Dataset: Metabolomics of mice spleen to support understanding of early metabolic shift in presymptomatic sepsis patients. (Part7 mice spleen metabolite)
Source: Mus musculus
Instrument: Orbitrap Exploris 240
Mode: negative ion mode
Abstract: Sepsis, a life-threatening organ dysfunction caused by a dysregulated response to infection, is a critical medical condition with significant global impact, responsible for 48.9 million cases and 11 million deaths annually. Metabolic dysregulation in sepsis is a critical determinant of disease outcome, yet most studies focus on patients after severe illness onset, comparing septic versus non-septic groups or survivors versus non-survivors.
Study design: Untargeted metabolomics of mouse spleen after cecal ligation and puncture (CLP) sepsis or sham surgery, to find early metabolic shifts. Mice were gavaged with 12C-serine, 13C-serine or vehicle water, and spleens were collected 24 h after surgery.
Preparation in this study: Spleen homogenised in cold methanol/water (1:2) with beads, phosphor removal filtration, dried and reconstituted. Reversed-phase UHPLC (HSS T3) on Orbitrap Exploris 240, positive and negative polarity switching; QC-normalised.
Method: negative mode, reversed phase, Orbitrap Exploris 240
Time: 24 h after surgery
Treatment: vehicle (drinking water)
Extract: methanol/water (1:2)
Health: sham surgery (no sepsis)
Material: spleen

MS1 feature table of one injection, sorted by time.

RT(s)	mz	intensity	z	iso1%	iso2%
485	437.222	6.3e4	-	-	-
486	219.951	6.9e4	-	-	-
487	101.941	2.9e5	-	-	-
487	390.044	2.8e5	-	-	-
487	384.161	1.8e5	1	32	-
487	344.038	1.7e5	-	-	-
487	380.015	1.6e5	-	-	-
487	362.049	1.1e5	-	-	-
487	412.192	1.1e5	-	-	-
487	334.010	1.0e5	-	-	-
487	219.951	9.7e4	-	-	-
487	462.889	8.1e4	-	-	-
487	382.012	7.5e4	-	-	-
487	83.931	5.9e4	-	-	-
487	143.935	1.5e5	-	-	-
487	227.165	1.4e5	-	-	-
487	346.054	1.2e5	-	-	-
487	394.085	7.2e4	-	-	-
487	336.026	6.7e4	-	-	-
487	311.132	5.6e4	-	-	-
487	446.161	5.6e4	-	-	-
488	223.902	1.0e5	-	-	-
488	102.934	6.9e4	-	-	-
488	271.929	6.8e4	-	-	-
491	328.904	7.4e4	-	-	-
492	193.877	2.5e5	-	-	-
492	411.880	6.4e4	-	-	-
493	608.809	1.2e5	-	-	-
493	228.908	5.7e4	-	-	-
494	194.082	3.2e5	-	-	-
494	540.822	2.1e5	1	20	-
494	162.839	1.6e5	-	-	-
494	362.941	5.7e4	-	-	-
495	592.837	7.3e4	-	-	-
496	289.934	2.0e5	-	-	-
496	252.916	1.5e5	-	-	-
496	186.904	1.3e5	-	-	-
496	163.897	1.0e5	-	-	-
496	169.925	2.0e5	-	-	-
496	470.979	1.6e5	-	-	-
496	456.006	1.3e5	-	-	-
496	145.923	6.3e4	-	-	-
498	476.776	1.8e5	-	-	-
498	688.753	6.2e4	-	-	-
500	792.690	8.7e4	-	-	-
500	316.875	7.8e4	-	-	-
501	618.764	2.1e5	-	-	-
501	378.918	1.2e5	-	-	-
501	488.829	6.1e4	-	-	-
502	316.801	6.2e4	-	-	-
502	316.948	1.1e5	-	-	-
502	233.861	9.0e4	-	-	-
502	271.893	7.7e4	-	-	-
503	223.900	9.7e4	-	-	-
503	297.827	7.3e4	-	-	-
504	102.934	8.5e4	-	-	-
504	226.900	8.0e4	-	-	-
505	343.260	2.7e5	1	18	-
505	542.822	8.9e4	-	-	-
505	146.931	6.1e4	-	-	-
505	446.906	5.9e4	-	-	-
506	328.213	1.7e5	-	-	-
506	133.907	1.4e5	-	-	-
506	114.918	9.2e4	-	-	-
506	223.900	9.1e4	-	-	-
506	216.883	7.1e4	-	-	-
506	286.051	5.8e4	-	-	-
506	622.707	5.6e4	-	-	-
506	602.793	9.4e4	-	-	-
506	125.899	6.6e4	-	-	-
506	191.860	5.9e4	-	-	-
507	178.978	1.5e5	-	-	-
507	670.780	7.0e4	-	-	-
508	205.014	6.9e4	-	-	-
508	299.234	8.0e4	-	-	-
509	239.067	4.0e5	-	-	-
509	207.976	6.1e4	-	-	-
510	192.993	3.6e5	-	-	-
510	176.910	1.2e5	-	-	-
510	213.873	8.2e4	-	-	-
510	387.287	6.8e4	-	-	-
510	102.934	6.2e4	-	-	-
510	172.894	5.6e4	-	-	-
510	245.887	7.9e4	-	-	-
510	180.906	7.5e4	-	-	-
510	526.851	5.9e4	-	-	-
511	201.889	4.1e5	-	-	-
511	213.915	3.9e5	-	-	-
511	207.837	2.8e5	-	-	-
511	157.899	2.2e5	-	-	-
511	333.135	2.0e5	1	25	-
511	158.908	1.9e5	-	-	-
511	159.897	1.5e5	-	-	-
511	350.125	1.4e5	-	-	-
511	238.937	1.3e5	-	-	-
511	401.123	1.1e5	-	-	-
511	123.878	8.7e4	-	-	-
511	517.968	7.7e4	-	-	-
511	439.888	6.0e4	-	-	-
511	136.902	5.7e4	-	-	-
512	310.931	1.0e5	-	-	-
512	229.874	8.9e4	-	-	-
512	183.848	2.0e5	-	-	-
512	187.861	9.1e4	-	-	-
512	247.902	8.2e4	-	-	-
513	203.886	2.3e5	-	-	-
513	184.890	5.6e4	-	-	-
514	243.890	1.8e5	-	-	-
514	226.892	1.7e5	-	-	-
514	443.083	5.9e4	-	-	-
514	382.131	6.7e4	-	-	-
514	433.128	6.4e4	-	-	-
515	365.140	1.4e5	1	16	-
515	219.951	9.2e4	-	-	-
515	371.901	8.8e4	-	-	-
515	161.894	6.5e4	-	-	-
516	205.840	3.0e5	-	-	-
516	119.908	2.1e5	-	-	-
516	123.902	1.9e5	-	-	-
516	279.906	1.8e5	-	-	-
516	228.846	1.4e5	-	-	-
516	129.867	1.4e5	-	-	-
516	214.867	1.3e5	-	-	-
516	240.872	1.3e5	-	-	-
516	230.843	1.2e5	-	-	-
516	161.850	1.2e5	-	-	-
516	236.929	1.1e5	-	-	-
516	209.834	1.1e5	-	-	-
516	134.895	8.2e4	-	-	-
516	242.887	6.9e4	-	-	-
516	148.879	3.7e5	-	-	-
516	142.914	2.4e5	-	-	-
516	219.863	1.4e5	-	-	-
516	150.876	1.4e5	-	-	-
516	163.847	1.2e5	-	-	-
516	293.885	1.0e5	-	-	-
516	212.911	8.6e4	-	-	-
516	200.859	8.2e4	-	-	-
517	122.894	8.4e4	-	-	-
517	656.715	7.2e4	-	-	-
517	269.877	5.5e4	-	-	-
518	170.910	8.4e4	-	-	-
519	248.904	2.6e5	-	-	-
519	281.903	6.3e4	-	-	-
520	102.934	7.4e4	-	-	-
520	175.910	6.2e4	-	-	-
521	303.913	1.4e5	-	-	-
521	458.161	7.7e4	-	-	-
521	209.923	7.1e4	-	-	-
521	241.914	6.8e4	-	-	-
521	453.787	5.7e4	-	-	-
521	193.857	5.7e4	-	-	-
522	313.239	2.4e5	-	-	-
522	462.878	1.1e5	-	-	-
522	448.132	8.9e4	-	-	-
522	310.857	6.7e4	-	-	-
522	586.818	6.0e4	-	-	-
522	349.836	1.9e5	-	-	-
522	388.874	1.3e5	-	-	-
522	440.886	7.0e4	-	-	-
522	339.807	5.6e4	-	-	-
523	353.849	6.3e4	-	-	-
524	238.875	3.1e5	-	-	-
524	524.849	1.1e5	-	-	-
524	216.864	8.7e4	-	-	-
524	530.867	6.3e4	-	-	-
524	234.924	4.6e5	-	-	-
525	456.861	1.5e5	-	-	-
525	162.893	7.8e4	-	-	-
525	178.911	5.9e4	-	-	-
527	297.925	5.9e4	-	-	-
527	536.171	4.4e5	-	-	-
527	615.268	2.0e5	1	30	-
527	376.891	1.2e5	-	-	-
527	692.204	9.4e4	-	-	-
527	611.156	8.0e4	-	-	-
527	102.933	7.1e4	-	-	-
528	552.234	4.6e5	1	33	34
528	102.949	4.6e5	-	-	-
528	540.234	3.5e5	1	41	22
528	559.236	2.3e5	1	38	31
528	725.149	2.1e5	1	32	24
528	859.594	2.0e5	-	-	-
528	609.251	1.7e5	1	25	-
528	410.299	1.6e5	-	-	-
528	737.498	1.6e5	-	-	-
528	527.275	1.5e5	1	44	-
528	203.082	1.4e5	-	-	-
528	110.976	1.4e5	-	-	-
528	703.165	1.3e5	1	40	45
528	565.238	1.3e5	1	40	-
528	620.223	1.3e5	1	50	-
528	761.198	1.3e5	-	-	-
528	146.966	1.1e5	-	-	-
528	469.264	1.0e5	-	-	-
528	555.196	9.7e4	-	-	-
528	544.204	8.3e4	-	-	-
528	203.087	7.2e4	-	-	-
528	572.147	7.1e4	-	-	-
528	683.255	6.9e4	-	-	-
